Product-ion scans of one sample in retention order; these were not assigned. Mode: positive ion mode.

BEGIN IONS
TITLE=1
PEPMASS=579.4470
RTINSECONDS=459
80.0552 23
89.0593 100
133.0775 19
133.0892 34
177.1129 29
265.1673 24
371.1536 25
378.2113 20
415.2738 36
419.2320 42
461.3112 24
476.0041 22
495.2403 44
516.3409 22
537.3730 28
539.5137 20
541.3021 38
569.3120 32
END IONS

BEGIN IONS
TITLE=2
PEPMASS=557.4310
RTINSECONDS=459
87.0456 19
133.0762 24
177.1136 42
279.0438 27
309.2715 24
333.1898 29
383.2564 76
421.1079 56
448.2519 43
457.2981 38
466.0123 23
482.2652 25
493.2031 100
517.3115 46
524.4506 25
528.3494 30
534.0826 27
542.4822 21
END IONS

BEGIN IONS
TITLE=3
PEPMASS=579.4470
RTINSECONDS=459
87.0476 68
89.0573 63
133.0891 64
149.0684 43
150.0472 47
221.1371 94
225.2533 67
282.2826 46
310.2957 100
333.1922 77
342.0244 63
419.2044 50
430.3610 58
435.3376 39
443.3052 60
561.3477 42
563.3927 42
569.3287 40
END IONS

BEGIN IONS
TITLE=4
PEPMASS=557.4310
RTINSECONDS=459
73.0325 29
89.0582 100
279.0950 28
342.7353 42
349.1722 34
377.2070 38
422.2480 34
425.2603 37
443.2922 52
453.1862 49
479.2520 28
508.4174 29
516.5029 37
519.4202 31
END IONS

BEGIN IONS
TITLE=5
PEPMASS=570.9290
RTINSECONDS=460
133.0843 100
134.0943 35
135.1331 29
177.1145 95
227.1159 31
306.1552 34
321.3299 27
327.1593 47
335.2161 29
371.2252 73
425.1781 31
509.3813 42
510.4448 39
527.2029 48
536.4713 40
553.5570 42
569.2781 29
569.3162 44
END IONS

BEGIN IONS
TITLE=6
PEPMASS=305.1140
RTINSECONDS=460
91.0504 9
123.1167 8
155.1432 8
177.9965 13
184.8875 22
212.2302 19
222.1572 9
250.9712 18
262.0916 8
265.0070 14
265.0242 23
265.0629 10
266.1479 9
266.9835 10
267.0046 100
267.2302 7
267.9890 15
268.9830 41
END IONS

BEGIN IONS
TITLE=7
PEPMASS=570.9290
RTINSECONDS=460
89.0604 19
120.9905 26
133.0828 63
177.1134 44
204.0638 24
237.1587 19
310.2703 33
371.2404 61
385.3346 26
386.2474 29
490.7557 24
499.0396 61
525.2409 24
527.1931 54
527.2132 40
531.0513 29
569.3240 100
569.3951 33
END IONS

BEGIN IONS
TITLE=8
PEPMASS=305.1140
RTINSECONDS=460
113.0481 9
140.8907 4
149.0234 6
178.9753 11
225.0007 8
232.1338 6
234.0887 5
260.1985 9
263.1583 5
265.0114 12
265.0782 5
266.9482 4
266.9980 100
267.9945 13
268.9734 7
275.1277 4
287.1152 8
287.1300 10
END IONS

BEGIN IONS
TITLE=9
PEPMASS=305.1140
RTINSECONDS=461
133.1015 5
176.8248 5
184.8844 12
204.0780 6
210.0068 5
221.0433 9
250.9592 5
251.9642 12
265.0247 13
266.0043 12
267.0000 100
267.0250 5
267.9879 9
268.0020 8
285.0027 9
285.0161 13
289.1229 13
305.1158 5
END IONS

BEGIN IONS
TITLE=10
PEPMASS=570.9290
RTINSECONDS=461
89.0579 59
134.0910 39
177.1065 79
263.2395 37
265.1678 52
285.0240 54
311.1046 83
322.8895 100
328.2155 43
395.1089 39
404.3171 43
449.7782 43
503.3067 96
510.1619 63
527.2108 67
531.4702 43
555.5505 100
569.3091 76
END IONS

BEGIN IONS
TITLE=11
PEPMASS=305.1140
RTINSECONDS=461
154.0164 4
156.8895 6
160.8708 4
265.0232 14
267.0013 100
267.0432 4
267.9910 9
268.0064 10
268.9827 5
END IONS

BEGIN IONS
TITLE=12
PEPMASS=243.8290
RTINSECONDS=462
71.0839 8
130.1566 9
189.1210 5
190.9894 4
201.0538 21
204.0896 3
207.0323 100
207.0598 8
209.0094 12
225.0403 24
242.2848 21
END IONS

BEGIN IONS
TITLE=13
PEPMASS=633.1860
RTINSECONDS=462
81.0678 100
123.1090 48
207.0389 28
226.0434 19
250.9679 21
282.2869 38
283.0491 20
344.1335 32
351.2984 52
356.0789 25
357.0673 44
357.8244 19
358.0665 49
359.0451 40
359.0596 38
359.0766 25
525.9837 19
594.3897 28
END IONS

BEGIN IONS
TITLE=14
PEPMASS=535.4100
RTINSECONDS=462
89.0593 15
103.1360 7
133.0859 11
177.1155 7
281.2955 26
282.2784 100
283.2766 8
299.3052 40
313.2696 8
318.7920 37
363.7895 55
364.7883 12
379.7867 8
408.7799 9
453.7721 13
453.7918 17
494.5675 14
495.5684 10
END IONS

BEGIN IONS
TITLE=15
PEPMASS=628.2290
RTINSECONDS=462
73.0456 8
89.0584 7
207.0318 17
223.0583 10
223.0726 6
266.9982 26
267.0106 6
267.9931 7
268.9984 5
281.0522 18
282.0504 5
341.0201 16
355.0700 100
356.0696 20
357.0695 20
371.1009 7
429.0769 5
430.0891 5
END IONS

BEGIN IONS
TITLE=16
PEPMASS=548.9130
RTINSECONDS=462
89.0581 87
215.1496 53
251.0173 23
309.3242 35
328.1355 28
333.1881 42
341.1386 25
367.0639 36
419.2808 25
428.8218 28
460.4338 25
492.4344 38
503.1551 61
508.5759 100
508.5941 66
509.3994 39
547.1955 35
547.4065 63
END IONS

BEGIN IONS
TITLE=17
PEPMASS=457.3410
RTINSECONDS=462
92.0590 2
100.9600 1
194.9649 1
269.0038 1
285.0965 3
289.1324 1
289.2870 2
311.1102 2
311.2186 1
375.0547 1
375.9836 1
387.9446 1
411.1697 2
415.0219 2
430.0286 1
439.3506 2
440.3254 1
457.3477 100
END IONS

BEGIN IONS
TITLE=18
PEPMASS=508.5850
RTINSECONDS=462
87.0471 1
183.0268 1
224.9838 1
248.0934 1
253.2903 1
289.1303 1
315.0359 1
327.2038 1
329.0667 2
384.1232 1
385.1101 1
426.1445 2
427.1681 1
428.1553 1
444.1618 1
468.5496 1
508.5804 100
END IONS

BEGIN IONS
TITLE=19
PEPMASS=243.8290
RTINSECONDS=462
124.0845 11
131.1653 13
133.1063 11
147.1153 9
159.1053 10
160.9890 38
183.1085 13
203.1405 7
207.0293 100
225.0366 30
229.1006 11
242.2799 19
242.2950 11
END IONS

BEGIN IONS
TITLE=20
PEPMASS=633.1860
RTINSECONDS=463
115.0817 27
147.1168 23
155.0687 45
227.0534 58
284.0519 97
310.1002 100
343.0193 24
352.3073 24
353.3486 29
373.0911 29
376.1139 20
379.3125 23
447.6543 22
453.3466 21
554.2357 27
562.4407 30
593.4236 25
615.5942 34
END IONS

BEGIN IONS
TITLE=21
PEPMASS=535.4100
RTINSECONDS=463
89.0614 13
117.0964 7
133.0861 7
281.0514 9
281.2950 39
282.2761 100
283.2684 14
299.3042 34
299.3203 13
318.7969 21
363.7901 55
379.7971 14
408.7849 49
453.7900 31
454.7949 12
494.5601 15
495.5666 9
514.3175 7
END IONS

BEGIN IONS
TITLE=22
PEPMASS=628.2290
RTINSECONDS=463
133.0867 6
207.0352 10
223.0668 6
225.0476 7
267.0002 34
281.0534 28
282.0624 7
341.0182 33
341.0368 5
355.0678 100
356.0644 28
356.2571 9
357.0530 6
357.0704 25
358.0646 6
372.0930 7
429.0891 21
609.5726 9
END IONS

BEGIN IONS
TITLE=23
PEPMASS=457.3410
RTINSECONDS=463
89.0603 2
139.1350 1
176.8813 2
219.0773 3
225.9539 1
232.0554 1
273.1528 2
285.0981 1
291.0327 1
303.1873 2
377.0461 1
377.2749 2
411.1546 2
411.1723 1
416.2692 2
417.8578 5
418.2696 1
457.3469 100
END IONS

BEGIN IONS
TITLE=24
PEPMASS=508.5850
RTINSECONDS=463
133.0841 1
147.0709 1
178.0752 1
201.1475 1
207.0657 1
257.7838 1
313.1635 1
327.2090 1
386.1015 1
401.9883 3
427.1341 1
444.1275 1
444.1606 2
467.2638 1
468.4405 1
469.3281 1
491.3234 1
508.5792 100
END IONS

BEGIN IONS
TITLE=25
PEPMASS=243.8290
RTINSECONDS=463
150.0870 27
161.0420 13
207.0324 61
207.0453 19
225.0452 15
242.2815 100
END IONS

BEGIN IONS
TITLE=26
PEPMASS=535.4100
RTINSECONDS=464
89.0616 12
270.3162 6
281.2937 48
281.3143 9
282.2812 100
283.2791 12
299.3052 31
318.7957 31
319.8022 6
320.7973 5
363.7901 50
364.7912 13
408.7784 24
408.7946 10
410.7824 6
453.7860 45
494.5630 19
496.1273 5
END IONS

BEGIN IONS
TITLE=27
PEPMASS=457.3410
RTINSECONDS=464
115.0353 19
151.8643 21
177.1173 64
189.0693 40
223.1737 19
269.0222 64
269.0874 24
285.0974 21
311.1111 27
327.9761 40
374.8173 21
376.1521 22
397.2682 21
400.9927 30
401.9817 57
416.0467 100
419.3031 36
453.7626 51
END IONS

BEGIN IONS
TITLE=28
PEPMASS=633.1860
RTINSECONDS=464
131.0705 66
240.1579 79
245.1045 53
274.0623 55
309.1060 94
333.2942 38
352.3180 36
363.2148 100
365.2240 47
432.0915 43
441.1970 57
463.1490 34
475.3433 66
491.2323 36
569.3699 40
571.3416 38
583.5667 36
594.9460 49
END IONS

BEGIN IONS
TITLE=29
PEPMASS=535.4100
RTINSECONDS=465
281.2999 61
282.2797 100
282.3055 11
283.2731 10
299.3076 48
300.2979 9
300.3156 14
315.8037 9
318.7937 30
319.8006 19
363.7879 48
364.7980 10
379.7842 8
408.7826 39
453.7839 78
454.1348 8
494.5688 21
495.5737 10
END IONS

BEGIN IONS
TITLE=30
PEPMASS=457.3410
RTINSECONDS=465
97.0706 28
97.1158 38
117.0946 37
163.0419 54
221.1429 48
247.0260 29
285.0902 67
285.1072 31
287.8429 42
326.9875 79
377.1263 29
400.9831 37
411.1490 83
411.1739 35
414.1660 50
417.3283 52
430.0362 100
443.4200 50
END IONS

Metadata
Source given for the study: Lecanicillium psalliotae
Instrument: Xevo TQ MS
Sample: strain: H35
Dataset: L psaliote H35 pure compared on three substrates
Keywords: Hyperparasite fungi
